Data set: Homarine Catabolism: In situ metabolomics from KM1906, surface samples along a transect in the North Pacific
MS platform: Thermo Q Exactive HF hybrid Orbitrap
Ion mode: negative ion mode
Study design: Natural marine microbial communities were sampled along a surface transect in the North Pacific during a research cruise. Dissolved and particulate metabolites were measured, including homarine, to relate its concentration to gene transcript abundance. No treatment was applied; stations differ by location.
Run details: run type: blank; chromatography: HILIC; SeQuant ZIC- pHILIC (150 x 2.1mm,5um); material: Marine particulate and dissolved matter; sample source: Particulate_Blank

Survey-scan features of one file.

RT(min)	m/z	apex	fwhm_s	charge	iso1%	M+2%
18.10	86.024	2.2e5	43	-	-	-
18.10	72.992	6.6e4	39	-	-	-
18.11	66.009	3.3e5	10	-	-	-
18.11	82.040	2.8e5	8	-	-	-
18.11	65.997	2.5e5	13	-	-	-
18.11	97.040	1.5e5	14	-	-	-
18.11	99.019	1.4e5	23	-	-	-
18.11	116.024	1.3e5	7	-	-	-
18.11	84.008	1.0e5	72	-	-	-
18.11	135.030	9.8e4	14	-	-	-
18.11	150.030	8.9e4	17	-	-	-
18.11	165.040	6.4e4	34	-	-	-
18.11	63.961	4.8e4	8	-	-	-
18.13	130.040	3.8e5	19	-	-	-
18.13	98.966	3.2e5	5	-	-	-
18.13	122.035	2.9e5	6	-	-	-
18.13	78.918	2.8e5	5	-	-	-
18.13	80.916	2.6e5	5	-	-	-
18.13	92.959	1.8e5	5	-	-	-
18.13	177.077	1.5e5	26	-	-	-
18.13	111.019	1.3e5	9	-	-	-
18.13	184.062	9.5e4	14	-	-	-
18.13	140.046	8.6e4	30	-	-	-
18.13	255.100	7.1e4	5	-	-	-
18.13	177.041	6.5e4	7	-	-	-
18.13	204.088	6.1e4	18	-	-	-
18.13	139.937	5.8e4	11	-	-	-
18.14	119.024	1.8e5	18	-	-	-
18.16	250.922	6.7e4	14	-	-	-
18.16	103.039	6.0e4	19	-	-	-
18.16	264.412	5.9e4	7	-	-	-
18.16	258.944	4.6e4	5	-	-	-
18.17	114.933	5.4e4	6	-	-	-
18.19	237.124	5.1e4	10	-	-	-
18.22	166.951	8.0e4	6	-	-	-
18.22	223.092	7.0e4	21	-	-	-
18.22	94.992	6.7e4	26	-	-	-
18.23	232.931	5.7e4	24	-	-	-
18.23	151.039	4.5e4	14	-	-	-
18.25	138.092	1.0e5	24	-	-	-
18.25	263.912	6.4e4	30	-	-	-
18.25	115.003	6.4e4	6	-	-	-
18.26	61.001	2.2e5	9	-	-	-
18.28	135.035	5.4e4	15	-	-	-
18.29	232.924	1.1e5	51	-	-	-
18.29	216.089	9.2e4	3	-	-	-
18.29	102.988	8.7e4	75	-	-	-
18.29	146.035	7.5e4	5	-	-	-
18.29	230.967	6.5e4	5	-	-	-
18.29	146.024	5.4e4	6	-	-	-
18.35	139.050	4.9e4	11	-	-	-
18.35	92.974	4.7e4	10	-	-	-
18.37	94.963	1.4e5	40	-	-	-
18.37	174.954	7.7e4	47	-	-	-
18.37	180.957	7.3e4	23	-	-	-
18.37	94.029	6.9e4	14	-	-	-
18.37	161.082	6.0e4	10	-	-	-
18.39	187.930	5.6e4	8	-	-	-
18.39	206.163	5.2e4	7	-	-	-
18.39	283.630	4.7e4	15	-	-	-
18.40	141.000	2.2e5	34	-	-	-
18.40	127.050	5.5e4	12	-	-	-
18.40	134.984	5.2e4	16	-	-	-
18.40	69.008	5.1e4	5	-	-	-
18.42	117.018	7.2e4	29	-	-	-
18.42	195.947	6.5e4	15	-	-	-
18.42	100.039	5.5e4	21	-	-	-
18.42	241.923	5.3e4	11	-	-	-
18.43	179.941	4.9e4	5	-	-	-
18.46	94.963	1.1e5	8	-	-	-
18.48	61.998	1.6e5	32	-	-	-
18.48	250.922	4.6e4	5	-	-	-
18.49	61.036	6.0e4	24	-	-	-
18.52	305.897	5.0e4	7	-	-	-
18.52	257.948	4.7e4	10	-	-	-
18.54	61.001	1.6e5	12	-	-	-
18.54	212.018	1.1e5	7	-	-	-
18.54	143.070	6.5e4	5	-	-	-
18.54	172.007	5.9e4	5	-	-	-
18.54	95.975	5.3e4	10	-	-	-
18.54	84.019	5.3e4	5	-	-	-
18.54	134.986	5.1e4	19	-	-	-
18.57	107.043	2.2e5	12	-	-	-
18.58	135.030	6.3e4	6	-	-	-
18.58	72.008	6.0e4	11	-	-	-
18.58	225.089	5.1e4	6	-	-	-
18.60	61.017	1.1e5	12	-	-	-
18.60	135.035	5.1e4	22	-	-	-
18.61	178.915	1.6e5	14	-	-	-
18.61	227.013	9.4e4	41	-	-	-
18.63	214.080	4.0e5	50	-	-	-
18.63	141.000	2.3e5	62	-	-	-
18.63	112.998	7.5e4	122	-	-	-
18.63	228.933	5.9e4	6	-	-	-
18.63	179.057	5.7e4	12	-	-	-
18.64	116.949	6.1e4	29	-	-	-
18.64	123.985	4.6e4	9	-	-	-
18.66	149.046	1.9e5	16	-	-	-
18.66	141.965	5.9e4	10	-	-	-
18.66	129.030	5.0e4	5	-	-	-
18.67	92.024	3.8e5	15	-	-	-
18.67	318.858	1.1e5	11	-	-	-
18.67	119.024	1.0e5	11	-	-	-
18.69	61.998	1.5e5	34	-	-	-
18.69	143.070	5.1e4	8	-	-	-
18.69	196.946	4.7e4	6	-	-	-
18.72	184.937	2.3e5	53	-	-	-
18.72	173.957	1.0e5	71	-	-	-
18.73	101.023	1.2e5	19	-	-	-
18.73	158.046	6.0e4	9	-	-	-
18.73	162.030	5.2e4	7	-	-	-
18.75	193.972	8.4e4	46	-	-	-
18.75	173.977	7.6e4	16	-	-	-
18.75	179.941	5.4e4	5	-	-	-
18.76	139.937	1.2e5	15	-	-	-
18.76	135.030	7.3e4	8	-	-	-
18.76	123.963	5.9e4	7	-	-	-
18.76	115.003	5.5e4	25	-	-	-
18.76	71.013	4.7e4	11	-	-	-
18.78	66.009	3.0e5	8	-	-	-
18.78	202.073	1.7e5	10	-	-	-
18.78	212.131	1.2e5	20	-	-	-
18.78	186.933	9.6e4	31	-	-	-
18.78	103.039	7.2e4	55	-	-	-
18.78	187.930	6.8e4	13	-	-	-
18.78	200.094	6.6e4	14	-	-	-
18.78	230.105	6.3e4	6	-	-	-
18.78	135.067	6.3e4	13	-	-	-
18.78	243.100	4.7e4	6	-	-	-
18.79	142.040	7.7e4	8	-	-	-
18.79	63.961	6.0e4	12	-	-	-
18.79	176.057	5.6e4	9	-	-	-
18.81	207.953	1.5e5	60	-	-	-
18.82	118.040	4.2e5	28	-	-	-
18.82	157.051	4.0e5	7	-	-	-
18.82	123.055	3.8e5	10	-	-	-
18.82	187.062	2.4e5	8	-	-	-
18.82	198.078	2.2e5	6	-	-	-
18.82	119.024	1.7e5	11	-	-	-
18.82	144.056	1.6e5	14	-	-	-
18.82	172.062	1.5e5	15	-	-	-
18.82	201.078	1.5e5	12	-	-	-
18.82	146.035	1.4e5	9	-	-	-
18.82	135.055	1.3e5	7	-	-	-
18.82	123.019	1.2e5	23	-	-	-
18.82	216.089	1.1e5	15	-	-	-
18.82	188.057	1.0e5	26	-	-	-
18.82	108.056	9.4e4	13	-	-	-
18.82	191.093	9.3e4	16	-	-	-
18.82	111.936	9.1e4	40	-	-	-
18.82	210.078	8.5e4	21	-	-	-
18.82	183.067	7.5e4	11	-	-	-
18.84	130.040	4.3e5	10	-	-	-
18.84	65.997	3.1e5	9	-	-	-
18.84	90.009	2.4e5	5	-	-	-
18.84	111.055	2.4e5	15	-	-	-
18.84	121.040	2.2e5	8	-	-	-
18.84	161.046	2.0e5	5	-	-	-
18.84	177.077	1.9e5	15	-	-	-
18.84	75.008	1.7e5	16	-	-	-
18.84	173.046	1.7e5	7	-	-	-
18.84	138.030	1.2e5	5	-	-	-
18.84	137.046	1.1e5	6	-	-	-
18.84	134.071	1.1e5	21	-	-	-
18.84	178.061	1.1e5	12	-	-	-
18.84	120.019	9.2e4	27	-	-	-
18.84	98.035	8.7e4	16	-	-	-
18.84	119.060	8.7e4	23	-	-	-
18.84	110.024	7.6e4	14	-	-	-
18.84	176.082	6.7e4	7	-	-	-
18.84	176.046	6.7e4	10	-	-	-
18.84	115.029	5.2e4	6	-	-	-
18.85	192.951	1.1e5	34	-	-	-
18.87	61.001	2.8e5	48	-	-	-
18.87	61.036	6.6e4	15	-	-	-
18.87	283.630	6.3e4	10	-	-	-
18.87	93.019	6.3e4	6	-	-	-
18.88	172.007	6.8e4	30	-	-	-
18.90	270.066	1.4e5	16	-	-	-
18.90	174.974	8.8e4	33	-	-	-
18.90	76.997	7.4e4	81	-	-	-
18.90	304.887	5.0e4	9	-	-	-
18.91	212.017	1.0e5	38	-	-	-
18.93	61.001	1.5e5	8	-	-	-
18.93	157.011	9.6e4	42	-	-	-
18.93	180.957	7.7e4	19	-	-	-
18.93	261.913	7.6e4	9	-	-	-
18.93	215.082	5.7e4	5	-	-	-
18.93	151.039	4.9e4	8	-	-	-
18.93	311.169	4.6e4	9	-	-	-
18.94	135.030	7.1e4	5	-	-	-
18.94	134.985	5.0e4	11	-	-	-
18.94	174.954	4.6e4	7	-	-	-
18.96	109.941	1.9e5	38	-	-	-
18.96	227.014	1.1e5	40	-	-	-
18.96	165.040	6.9e4	17	-	-	-
18.96	123.963	5.1e4	10	-	-	-
18.96	134.984	4.7e4	6	-	-	-
18.97	284.268	9.2e4	33	-	-	-
18.99	200.057	5.9e4	10	-	-	-
